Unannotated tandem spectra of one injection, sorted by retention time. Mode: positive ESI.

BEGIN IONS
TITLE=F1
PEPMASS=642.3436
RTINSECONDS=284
625.322 100
569.260 15
513.196 14
512.193 13
511.192 12
642.350 10
568.255 7
455.133 5
456.130 4
272.209 3
END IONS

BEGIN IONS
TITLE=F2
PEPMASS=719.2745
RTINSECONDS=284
719.280 100
184.073 12
659.254 3
701.561 2
367.096 1
603.188 1
677.271 1
385.109 1
325.090 1
565.147 1
END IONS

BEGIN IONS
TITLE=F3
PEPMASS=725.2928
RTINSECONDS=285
643.292 100
725.295 37
684.235 21
624.317 11
623.318 6
622.311 3
END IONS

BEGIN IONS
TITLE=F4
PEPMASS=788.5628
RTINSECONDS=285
770.569 100
184.073 35
END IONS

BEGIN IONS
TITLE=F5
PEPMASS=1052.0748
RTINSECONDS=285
741.919 100
1052.074 83
742.421 46
478.330 17
1005.511 10
431.766 7
367.195 7
979.493 6
741.409 6
568.340 4
END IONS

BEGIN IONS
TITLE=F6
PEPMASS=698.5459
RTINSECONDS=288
698.555 100
639.319 27
518.491 25
264.268 23
681.368 13
643.293 12
536.503 9
621.306 9
583.257 6
520.508 6
END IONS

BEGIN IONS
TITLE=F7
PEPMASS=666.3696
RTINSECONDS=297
666.367 100
621.309 63
509.185 11
565.250 8
453.124 3
433.151 2
END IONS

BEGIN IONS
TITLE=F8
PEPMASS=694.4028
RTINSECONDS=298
694.401 100
74.098 18
579.536 12
184.075 1
END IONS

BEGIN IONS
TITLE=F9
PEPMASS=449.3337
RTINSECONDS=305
59.062 100
405.028 11
431.391 8
57.076 6
417.374 4
350.340 3
END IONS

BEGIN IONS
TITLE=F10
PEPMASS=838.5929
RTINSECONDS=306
838.594 100
820.584 92
184.073 29
END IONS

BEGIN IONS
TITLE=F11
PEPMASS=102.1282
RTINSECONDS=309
102.129 100
60.047 68
60.084 36
58.068 4
74.098 3
END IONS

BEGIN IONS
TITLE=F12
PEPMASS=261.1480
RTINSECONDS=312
98.976 100
140.001 40
160.035 37
99.980 34
159.031 30
141.003 26
177.007 14
201.060 10
159.999 9
188.146 8
END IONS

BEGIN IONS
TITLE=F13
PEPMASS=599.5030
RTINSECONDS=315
599.499 100
313.271 14
539.296 3
597.599 1
581.307 1
133.100 1
67.065 1
107.084 1
203.186 1
175.147 1
END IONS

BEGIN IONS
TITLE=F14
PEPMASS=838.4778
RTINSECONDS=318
838.477 100
820.585 12
184.073 5
822.499 2
779.454 1
835.773 1
END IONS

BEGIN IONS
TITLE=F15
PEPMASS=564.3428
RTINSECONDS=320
564.340 100
219.173 77
346.176 47
260.164 27
203.142 4
END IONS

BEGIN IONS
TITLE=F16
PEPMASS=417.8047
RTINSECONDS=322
184.072 100
417.801 72
341.313 9
131.085 8
124.999 7
86.098 7
133.103 4
91.056 4
117.065 3
229.001 3
END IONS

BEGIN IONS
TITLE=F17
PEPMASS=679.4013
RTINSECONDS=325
679.399 100
184.072 11
59.062 10
621.355 4
677.178 3
185.079 2
621.338 1
511.261 1
119.084 1
END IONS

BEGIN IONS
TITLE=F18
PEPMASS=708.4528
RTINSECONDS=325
708.450 100
621.346 55
649.496 54
525.505 35
88.113 22
524.505 11
648.491 10
501.481 6
88.078 6
415.178 5
END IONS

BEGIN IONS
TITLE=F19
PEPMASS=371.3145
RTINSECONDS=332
129.055 100
267.000 41
259.186 34
111.044 30
241.180 29
355.070 26
147.065 25
355.078 25
250.968 21
268.001 17
END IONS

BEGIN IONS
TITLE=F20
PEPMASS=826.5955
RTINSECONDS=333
808.584 100
826.593 56
184.073 26
END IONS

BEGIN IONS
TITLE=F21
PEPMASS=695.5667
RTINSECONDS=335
695.565 100
636.491 28
512.500 17
580.536 2
482.488 2
488.481 2
506.491 2
END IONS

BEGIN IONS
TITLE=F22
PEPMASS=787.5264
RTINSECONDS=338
787.527 100
769.594 55
184.072 24
668.432 7
728.452 6
727.513 4
185.076 4
219.174 3
444.218 3
220.177 2
END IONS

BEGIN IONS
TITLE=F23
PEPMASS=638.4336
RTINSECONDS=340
638.430 100
621.309 91
88.113 35
509.184 20
565.247 17
88.077 9
279.115 7
439.200 5
453.120 5
335.176 5
END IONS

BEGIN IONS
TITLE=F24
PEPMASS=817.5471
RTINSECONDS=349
817.545 100
219.174 40
744.457 12
184.073 12
179.106 7
688.396 4
235.169 3
632.329 2
800.523 2
799.592 2
END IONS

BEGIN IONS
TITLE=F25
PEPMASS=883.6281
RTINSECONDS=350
883.629 100
823.525 26
100.113 6
865.643 6
720.423 5
693.543 4
304.023 3
817.526 3
876.602 2
693.484 2
END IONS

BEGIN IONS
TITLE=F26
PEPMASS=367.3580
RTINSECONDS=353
367.356 100
88.111 89
88.077 89
149.136 29
89.114 27
107.088 25
331.329 22
89.079 21
167.141 16
351.234 15
END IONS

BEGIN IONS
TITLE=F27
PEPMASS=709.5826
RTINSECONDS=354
709.581 100
650.507 33
526.516 16
184.073 8
502.498 2
496.509 2
185.076 1
END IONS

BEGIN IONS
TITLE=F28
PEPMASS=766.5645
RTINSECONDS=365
707.461 100
583.468 83
561.486 22
184.073 15
146.981 14
764.065 4
END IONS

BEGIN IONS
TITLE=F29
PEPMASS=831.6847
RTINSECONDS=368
831.694 100
184.073 61
648.497 10
772.487 10
813.613 9
185.075 3
802.034 3
744.542 2
647.486 2
646.484 2
END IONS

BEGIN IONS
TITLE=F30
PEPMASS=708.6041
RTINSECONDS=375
708.597 100
184.073 37
185.076 14
186.078 10
187.082 2
125.000 1
END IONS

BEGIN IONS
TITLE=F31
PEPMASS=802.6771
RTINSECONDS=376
802.678 100
86.098 7
184.073 6
731.606 4
198.089 3
743.461 3
619.470 2
784.585 2
219.176 1
800.085 1
END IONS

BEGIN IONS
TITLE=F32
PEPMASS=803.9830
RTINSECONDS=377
745.475 100
621.483 95
599.503 11
184.073 7
146.982 6
489.237 4
86.097 3
END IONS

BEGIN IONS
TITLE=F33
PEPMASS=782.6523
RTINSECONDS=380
184.073 100
780.047 11
125.000 7
496.338 4
86.098 3
END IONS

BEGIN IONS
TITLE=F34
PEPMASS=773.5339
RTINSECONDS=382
773.528 100
195.003 12
579.533 11
184.073 10
198.089 5
601.518 3
764.573 2
186.078 2
185.077 2
758.560 2
END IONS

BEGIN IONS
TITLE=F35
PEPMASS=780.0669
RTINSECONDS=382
721.475 100
597.484 81
575.502 22
184.073 19
146.981 13
778.032 4
END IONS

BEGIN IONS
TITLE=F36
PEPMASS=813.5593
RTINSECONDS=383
813.554 100
184.073 90
621.482 65
795.606 46
185.075 30
186.077 19
745.472 17
478.346 9
630.509 8
754.482 8
END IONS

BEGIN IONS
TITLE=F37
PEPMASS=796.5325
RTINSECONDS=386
580.536 100
184.073 80
737.449 53
579.535 17
779.563 13
198.088 7
162.954 6
185.075 5
END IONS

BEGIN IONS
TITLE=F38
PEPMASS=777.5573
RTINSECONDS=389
502.328 100
478.328 77
575.503 37
649.420 30
184.072 23
649.923 19
737.444 15
503.332 13
479.333 13
664.266 10
END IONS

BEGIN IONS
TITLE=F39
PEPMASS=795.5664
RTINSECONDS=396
795.568 100
184.073 10
736.495 8
612.502 5
590.522 2
784.585 2
185.076 2
146.981 1
611.496 1
793.024 1
END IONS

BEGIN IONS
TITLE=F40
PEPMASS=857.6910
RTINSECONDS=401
798.511 100
674.517 99
786.599 84
86.097 44
797.512 25
198.089 23
673.514 17
184.072 16
799.519 14
758.563 13
END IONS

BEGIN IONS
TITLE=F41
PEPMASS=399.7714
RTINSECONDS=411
321.209 100
339.220 26
399.769 17
295.194 14
322.212 11
124.999 6
86.098 5
313.206 4
340.231 4
163.015 4
END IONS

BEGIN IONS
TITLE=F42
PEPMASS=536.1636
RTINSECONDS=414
536.164 100
281.050 96
503.107 37
415.036 28
519.138 25
299.062 18
326.966 17
147.065 12
341.018 10
221.084 7
END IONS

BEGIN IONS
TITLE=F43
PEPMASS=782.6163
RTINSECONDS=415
723.493 100
599.500 72
184.073 48
577.519 24
146.982 15
780.052 6
185.076 4
END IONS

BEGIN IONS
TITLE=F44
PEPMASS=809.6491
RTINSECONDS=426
750.512 100
184.073 80
626.520 75
604.537 18
625.516 12
146.982 11
749.506 9
786.599 4
END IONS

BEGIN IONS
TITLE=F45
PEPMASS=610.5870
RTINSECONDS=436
610.583 100
59.063 15
283.263 13
279.115 11
575.496 8
223.053 6
271.207 5
337.273 3
568.268 3
255.232 3
END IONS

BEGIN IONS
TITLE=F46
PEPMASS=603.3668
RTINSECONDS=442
525.901 100
585.571 47
579.539 31
526.894 26
264.270 16
223.050 14
95.087 9
57.079 7
END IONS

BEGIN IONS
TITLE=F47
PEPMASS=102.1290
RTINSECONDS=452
102.129 100
60.047 52
60.084 31
58.068 7
74.098 5
END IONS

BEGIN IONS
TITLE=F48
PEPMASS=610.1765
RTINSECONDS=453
610.184 100
355.070 53
575.500 11
221.084 11
281.051 10
266.999 10
400.985 7
313.273 4
415.035 4
339.290 4
END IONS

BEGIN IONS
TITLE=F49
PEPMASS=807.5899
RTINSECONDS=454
807.596 100
748.560 34
624.568 20
504.344 20
506.358 14
665.452 8
184.073 7
605.550 6
505.347 3
665.953 3
END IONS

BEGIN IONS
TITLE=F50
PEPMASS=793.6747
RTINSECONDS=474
793.674 100
734.603 20
610.607 7
184.073 3
265.275 2
580.595 1
613.608 1
734.516 1
791.102 1
264.268 1
END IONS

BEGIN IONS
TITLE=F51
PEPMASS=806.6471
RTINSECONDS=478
806.644 100
184.073 9
747.491 5
623.499 3
777.104 3
604.604 3
586.583 2
747.610 2
777.595 1
623.614 1
END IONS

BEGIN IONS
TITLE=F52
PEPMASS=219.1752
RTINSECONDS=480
98.975 100
219.174 45
159.031 26
203.141 18
158.998 9
177.044 8
54.987 5
71.954 4
145.104 4
119.088 3
END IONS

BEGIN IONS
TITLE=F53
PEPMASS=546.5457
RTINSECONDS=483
546.547 100
151.096 54
347.321 6
291.229 4
133.085 4
END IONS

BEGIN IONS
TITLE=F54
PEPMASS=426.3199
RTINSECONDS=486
426.318 100
417.312 24
162.947 17
262.252 10
417.818 9
222.021 5
264.269 4
180.959 4
184.072 2
411.314 1
END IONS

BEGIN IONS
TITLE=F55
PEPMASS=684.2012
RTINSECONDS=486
684.201 100
429.087 24
341.018 20
355.069 12
221.086 6
666.640 4
207.033 3
266.996 3
281.051 3
648.623 2
END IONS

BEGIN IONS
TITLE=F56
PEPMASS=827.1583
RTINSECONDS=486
184.073 100
827.157 56
797.623 4
END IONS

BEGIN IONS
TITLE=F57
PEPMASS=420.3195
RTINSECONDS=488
420.318 100
411.313 27
162.946 16
264.268 9
411.815 8
325.041 8
313.006 5
118.921 4
222.019 3
184.075 3
END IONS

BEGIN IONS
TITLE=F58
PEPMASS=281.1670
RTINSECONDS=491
151.028 100
150.026 83
149.023 67
207.091 16
281.163 12
121.028 10
206.088 7
122.032 7
123.034 4
100.978 4
END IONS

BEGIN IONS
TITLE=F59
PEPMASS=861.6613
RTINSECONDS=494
861.662 100
823.664 15
832.149 8
831.646 8
802.607 7
764.593 6
824.666 5
640.595 3
802.109 3
678.550 2
END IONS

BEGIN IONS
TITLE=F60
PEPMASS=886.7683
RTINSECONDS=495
886.771 100
86.098 6
198.088 3
815.694 3
883.929 2
826.564 2
823.659 2
826.677 2
827.606 2
827.561 2
END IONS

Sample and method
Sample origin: Ovis aries
This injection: material: plasma; treatment: gestational BPA; dose: low
Data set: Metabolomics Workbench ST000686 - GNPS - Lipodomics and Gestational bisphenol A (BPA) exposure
